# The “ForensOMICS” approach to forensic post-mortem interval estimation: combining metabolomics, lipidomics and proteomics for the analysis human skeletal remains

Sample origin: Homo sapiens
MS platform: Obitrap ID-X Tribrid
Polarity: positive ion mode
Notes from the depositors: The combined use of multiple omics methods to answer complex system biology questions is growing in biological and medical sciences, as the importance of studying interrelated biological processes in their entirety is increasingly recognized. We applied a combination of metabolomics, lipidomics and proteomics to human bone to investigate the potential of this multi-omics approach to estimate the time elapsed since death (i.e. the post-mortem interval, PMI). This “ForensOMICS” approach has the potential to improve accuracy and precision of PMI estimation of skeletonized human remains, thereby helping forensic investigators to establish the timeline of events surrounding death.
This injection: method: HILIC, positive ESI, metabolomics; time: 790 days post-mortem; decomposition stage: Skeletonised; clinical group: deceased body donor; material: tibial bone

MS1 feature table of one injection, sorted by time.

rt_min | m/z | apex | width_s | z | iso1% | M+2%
8.58 | 307.1735 | 5.9e4 | 2 | - | - | -
8.58 | 515.2451 | 5.6e4 | 5 | - | - | -
8.58 | 162.1168 | 5.0e4 | 3 | - | - | -
8.58 | 455.2718 | 4.8e4 | 5 | - | - | -
8.60 | 583.2830 | 1.3e5 | 4 | - | - | -
8.60 | 215.1384 | 1.1e5 | 6 | - | - | -
8.60 | 441.2091 | 1.0e5 | 5 | - | - | -
8.61 | 428.2498 | 7.0e4 | 5 | - | - | -
8.61 | 272.1234 | 5.9e4 | 5 | - | - | -
8.61 | 557.3286 | 5.6e4 | 4 | 1 | 34 | -
8.61 | 130.0858 | 5.0e4 | 6 | - | - | -
8.62 | 313.1863 | 1.6e5 | 6 | - | - | -
8.63 | 287.1818 | 5.8e4 | 13 | - | - | -
8.64 | 163.1089 | 8.5e4 | 5 | - | - | -
8.64 | 342.2129 | 1.7e5 | 7 | 1 | 21 | -
8.64 | 364.1951 | 9.8e4 | 6 | - | - | -
8.64 | 537.2657 | 7.7e4 | 6 | - | - | -
8.64 | 163.1185 | 6.2e4 | 5 | - | - | -
8.64 | 440.2134 | 6.1e4 | 5 | - | - | -
8.64 | 184.0938 | 5.6e4 | 5 | - | - | -
8.64 | 293.1576 | 5.4e4 | 6 | - | - | -
8.64 | 103.0386 | 4.8e4 | 6 | - | - | -
8.64 | 301.1863 | 4.7e4 | 7 | - | - | -
8.65 | 189.1228 | 2.6e5 | 6 | 1 | 15 | -
8.65 | 162.6951 | 6.4e4 | 6 | - | - | -
8.65 | 161.5323 | 5.8e4 | 4 | - | - | -
8.67 | 145.0967 | 3.0e5 | 31 | - | - | -
8.67 | 338.1426 | 1.2e5 | 3 | - | - | -
8.67 | 125.9858 | 1.2e5 | 27 | - | - | -
8.67 | 271.1756 | 9.9e4 | 5 | - | - | -
8.67 | 596.3764 | 8.3e4 | 4 | - | - | -
8.67 | 525.3018 | 7.1e4 | 5 | - | - | -
8.67 | 267.1421 | 6.6e4 | 5 | - | - | -
8.67 | 162.0866 | 6.0e4 | 6 | - | - | -
8.67 | 277.1267 | 5.4e4 | 6 | - | - | -
8.67 | 329.2287 | 5.2e4 | 3 | - | - | -
8.68 | 117.1018 | 1.7e5 | 3 | - | - | -
8.68 | 274.1752 | 1.3e5 | 3 | - | - | -
8.68 | 407.1532 | 1.1e5 | 3 | - | - | -
8.68 | 717.3186 | 1.1e5 | 5 | - | - | -
8.68 | 471.2912 | 1.1e5 | 2 | - | - | -
8.68 | 316.1605 | 1.0e5 | 3 | - | - | -
8.68 | 100.0753 | 1.0e5 | 4 | - | - | -
8.68 | 430.2286 | 1.0e5 | 3 | - | - | -
8.68 | 229.1540 | 9.7e4 | 14 | - | - | -
8.68 | 372.2589 | 9.7e4 | 7 | - | - | -
8.68 | 616.4569 | 9.3e4 | 24 | - | - | -
8.68 | 753.4696 | 9.0e4 | 4 | - | - | -
8.68 | 814.5740 | 8.1e4 | 4 | - | - | -
8.68 | 858.0983 | 8.1e4 | 4 | - | - | -
8.68 | 584.3387 | 7.7e4 | 4 | - | - | -
8.68 | 481.2870 | 7.3e4 | 4 | - | - | -
8.68 | 682.3959 | 6.7e4 | 3 | - | - | -
8.68 | 879.6090 | 6.7e4 | 3 | 2 | 76 | -
8.68 | 548.7264 | 6.6e4 | 3 | - | - | -
8.68 | 690.4928 | 6.6e4 | 5 | - | - | -
8.68 | 284.2059 | 6.6e4 | 23 | - | - | -
8.68 | 255.1443 | 6.4e4 | 3 | - | - | -
8.68 | 460.3107 | 6.4e4 | 3 | - | - | -
8.68 | 386.2389 | 6.4e4 | 7 | - | - | -
8.68 | 512.2450 | 6.3e4 | 3 | - | - | -
8.68 | 143.1174 | 5.9e4 | 6 | - | - | -
8.68 | 529.2389 | 5.7e4 | 3 | - | - | -
8.68 | 797.9970 | 5.6e4 | 9 | - | - | -
8.68 | 640.3756 | 5.6e4 | 3 | - | - | -
8.68 | 784.4881 | 5.4e4 | 8 | - | - | -
8.68 | 622.1027 | 5.2e4 | 8 | - | - | -
8.68 | 511.2862 | 5.1e4 | 6 | - | - | -
8.68 | 822.0690 | 4.9e4 | 6 | - | - | -
8.68 | 964.7112 | 4.9e4 | 5 | - | - | -
8.68 | 705.0107 | 4.7e4 | 5 | - | - | -
8.68 | 876.6591 | 4.7e4 | 7 | 1 | 47 | -
8.68 | 284.1232 | 4.6e4 | 6 | - | - | -
8.69 | 126.0545 | 2.2e5 | 19 | - | - | -
8.69 | 383.2285 | 1.7e5 | 6 | - | - | -
8.69 | 357.2125 | 9.6e4 | 5 | - | - | -
8.69 | 173.4633 | 8.7e4 | 3 | - | - | -
8.69 | 216.1336 | 8.3e4 | 6 | - | - | -
8.69 | 541.2602 | 8.2e4 | 6 | - | - | -
8.69 | 414.2339 | 7.7e4 | 9 | - | - | -
8.70 | 288.1181 | 1.3e5 | 4 | - | - | -
8.70 | 270.1076 | 7.4e4 | 4 | - | - | -
8.70 | 276.1069 | 7.3e4 | 4 | - | - | -
8.70 | 159.1124 | 7.0e4 | 5 | - | - | -
8.70 | 310.1001 | 5.6e4 | 4 | - | - | -
8.71 | 328.1968 | 1.2e5 | 5 | - | - | -
8.71 | 320.1708 | 8.6e4 | 4 | - | - | -
8.72 | 350.1792 | 9.1e4 | 4 | - | - | -
8.72 | 308.0707 | 4.9e4 | 3 | - | - | -
8.73 | 113.1069 | 1.5e5 | 6 | - | - | -
8.73 | 356.2285 | 1.1e5 | 7 | - | - | -
8.73 | 779.4498 | 6.2e4 | 5 | - | - | -
8.73 | 499.2869 | 5.2e4 | 11 | - | - | -
8.74 | 117.1382 | 2.3e5 | 59 | - | - | -
8.74 | 188.1388 | 1.1e5 | 3 | - | - | -
8.74 | 538.2607 | 9.7e4 | 5 | 1 | 34 | -
8.74 | 139.1225 | 8.5e4 | 32 | - | - | -
8.74 | 169.1694 | 8.1e4 | 23 | - | - | -
8.74 | 239.0631 | 7.6e4 | 3 | - | - | -
8.74 | 328.1494 | 7.1e4 | 4 | - | - | -
